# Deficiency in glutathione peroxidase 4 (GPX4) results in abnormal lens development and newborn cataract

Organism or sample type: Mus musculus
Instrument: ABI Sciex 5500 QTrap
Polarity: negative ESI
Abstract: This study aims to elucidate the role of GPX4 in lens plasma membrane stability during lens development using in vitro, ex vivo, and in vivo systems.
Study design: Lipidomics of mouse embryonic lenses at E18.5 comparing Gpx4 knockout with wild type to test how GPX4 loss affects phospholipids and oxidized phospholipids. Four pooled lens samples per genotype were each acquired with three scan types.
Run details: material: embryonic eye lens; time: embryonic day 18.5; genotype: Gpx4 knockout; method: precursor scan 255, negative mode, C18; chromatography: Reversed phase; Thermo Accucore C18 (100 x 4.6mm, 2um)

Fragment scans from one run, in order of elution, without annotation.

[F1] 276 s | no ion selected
strong (>30%): 540.34
medium (5-30%): 359.00 444.75 480.30 530.33
weak (<5%): 314.83 322.33 339.00 342.67 379.09 401.20 418.33 435.40 452.29 522.25 662.00 719.21

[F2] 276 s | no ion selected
strong (>30%): 540.38
medium (5-30%): 444.67 452.31 480.21 512.14
weak (<5%): 303.31 339.30 342.69 359.11 367.57 386.00 403.00 419.00 489.25 494.75 533.00 556.00 719.50

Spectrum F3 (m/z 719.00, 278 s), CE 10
strong (>30%): 354.97 450.92 474.96 494.95 498.94 515.03 554.89 610.94 618.85 638.96 678.84 698.90 718.86
medium (5-30%): 390.94 442.92 448.97 574.99 598.91

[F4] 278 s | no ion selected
strong (>30%): 540.36
medium (5-30%): 444.09 480.34
weak (<5%): 339.73 359.15 392.33 406.82 427.31 489.93 587.00

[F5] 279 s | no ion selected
strong (>30%): 540.34
medium (5-30%): 451.07 480.41 512.62
weak (<5%): 301.56 321.08 338.62 358.90 436.08 444.50 463.00 490.09 531.38 652.50

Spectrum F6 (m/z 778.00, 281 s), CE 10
strong (>30%): 329.03 395.04 404.93 440.91 465.96 480.02 541.87 549.93 553.96 593.87 633.89 653.89 657.91 677.93 697.88 737.86 758.00 777.89

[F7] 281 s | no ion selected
strong (>30%): 540.29
medium (5-30%): 480.17
weak (<5%): 322.33 338.64 378.08 388.75 400.50 414.00 428.40 444.15 452.22 488.31 529.75 694.00

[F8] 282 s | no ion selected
strong (>30%): 540.33
medium (5-30%): 324.00 444.05 452.12 480.26 490.00
weak (<5%): 301.80 315.12 339.44 358.71 387.11 399.36 409.00 419.18 464.60 533.50 620.38

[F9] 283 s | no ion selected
strong (>30%): 540.37
weak (<5%): 303.13 359.67 379.67 405.25 419.89 444.35 480.69 490.47 522.43

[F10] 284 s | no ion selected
strong (>30%): 540.48
medium (5-30%): 321.24 480.18
weak (<5%): 342.38 358.71 401.18 433.50 444.71 451.91 510.69 531.75

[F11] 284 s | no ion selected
strong (>30%): 540.26
medium (5-30%): 322.00 444.27 452.46 480.27 510.25
weak (<5%): 340.89 358.83 379.71 387.24 409.70 423.57 434.24 490.60 531.00 574.00 586.89

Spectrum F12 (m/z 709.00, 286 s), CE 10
strong (>30%): 473.19 504.95 564.94 608.96 648.85 668.90 688.89 708.94
medium (5-30%): 309.15 340.98 410.99 464.93 524.96 527.01 544.91 568.95 588.86 690.95

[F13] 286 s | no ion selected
strong (>30%): 540.23
medium (5-30%): 358.97 452.00 480.17
weak (<5%): 313.90 366.00 389.31 401.56 408.50 444.80 472.00 490.12 511.00

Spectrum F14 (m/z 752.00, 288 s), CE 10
strong (>30%): 473.25 474.20 684.22 711.96 751.93
medium (5-30%): 316.38 323.10 344.20 391.86 444.04 454.91 461.94 475.98 611.94 671.88 691.89 733.89 752.20

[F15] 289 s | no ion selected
strong (>30%): 540.42
medium (5-30%): 452.14 480.33
weak (<5%): 339.94 358.78 406.53 422.92 444.38 490.90 504.12 524.38 719.20

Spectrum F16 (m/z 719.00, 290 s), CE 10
strong (>30%): 450.92 474.99 514.89 576.94 638.85 678.84 718.88
medium (5-30%): 355.07 386.94 400.97 434.92 472.90 502.93 535.10 557.01 598.90 658.85 698.89

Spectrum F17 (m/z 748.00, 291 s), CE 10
strong (>30%): 541.88 607.93 629.97 647.91 747.87
medium (5-30%): 299.23 300.20 340.03 369.00 385.00 406.85 409.92 450.95 545.85 563.94 623.84 667.90 707.93

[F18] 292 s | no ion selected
strong (>30%): 540.35
medium (5-30%): 452.09 480.32 490.25
weak (<5%): 303.12 319.21 357.78 370.40 393.09 399.00 409.10 444.67 460.50

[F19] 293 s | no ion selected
strong (>30%): 480.22 540.25
medium (5-30%): 444.19 452.29
weak (<5%): 302.25 321.24 339.21 359.06 363.00 384.00 392.16 401.27 437.00 512.00 523.25 531.83 569.00 591.53

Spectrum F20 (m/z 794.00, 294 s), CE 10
strong (>30%): 299.21
medium (5-30%): 311.01 376.94 423.86 471.92 480.27 484.87 569.95 585.95 607.90 613.86 625.87 628.02 649.93 753.96 773.83 793.88 794.26

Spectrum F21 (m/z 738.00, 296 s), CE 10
strong (>30%): 381.00 738.03
medium (5-30%): 346.11 400.96 405.90 418.98 420.10 420.90 425.91 437.95 473.97 481.94 490.01 493.90 573.95 613.89 657.99 677.89

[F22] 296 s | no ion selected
strong (>30%): 540.48
medium (5-30%): 358.65 400.06 444.57 480.18 491.07
weak (<5%): 318.83 343.25 378.36 392.00 405.71 452.24 459.82 472.17 524.69 576.82 618.64 807.00

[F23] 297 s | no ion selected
strong (>30%): 540.27
medium (5-30%): 444.31 480.34
weak (<5%): 323.29 341.00 384.82 392.96 401.76 452.11 490.41 524.38 530.25 599.00 618.82 640.86 665.00 820.57

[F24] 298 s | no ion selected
strong (>30%): 540.28
medium (5-30%): 392.80 444.71 452.40 480.19 490.35
weak (<5%): 314.76 341.43 359.09 364.59 398.67 403.00 500.50 524.60 531.27 574.85 796.36 915.00

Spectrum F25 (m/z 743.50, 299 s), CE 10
strong (>30%): 299.15 299.39 328.09 394.88 404.98 406.20 454.95 473.26 474.99 479.96 497.87 539.90 543.22 602.85 615.96 663.87 682.85 743.14

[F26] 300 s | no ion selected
strong (>30%): 540.41
medium (5-30%): 358.80 444.26 452.20 480.24 524.29
weak (<5%): 303.10 315.10 355.00 385.40 490.36 590.11 665.12 743.50

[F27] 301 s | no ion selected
strong (>30%): 452.17 540.34
medium (5-30%): 359.00 444.26 480.15 489.80 524.17
weak (<5%): 322.86 399.40 423.32 437.79 474.43

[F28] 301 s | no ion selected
strong (>30%): 452.21 540.32
medium (5-30%): 444.68 480.31 524.41
weak (<5%): 315.08 339.67 358.85 437.42 485.62 490.56 558.50 587.00 639.40

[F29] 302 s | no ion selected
strong (>30%): 452.26 540.44
medium (5-30%): 340.69 359.00 444.29 480.25 524.36
weak (<5%): 301.18 323.25 391.50 400.00 406.00 423.08 437.86 463.50 490.15 533.00 625.00

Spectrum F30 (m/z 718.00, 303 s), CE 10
strong (>30%): 299.21 362.09 507.93 617.89 677.90 697.90 717.90
medium (5-30%): 311.01 328.30 359.00 391.97 395.19 417.91 423.95 445.90 450.00 460.94 538.86
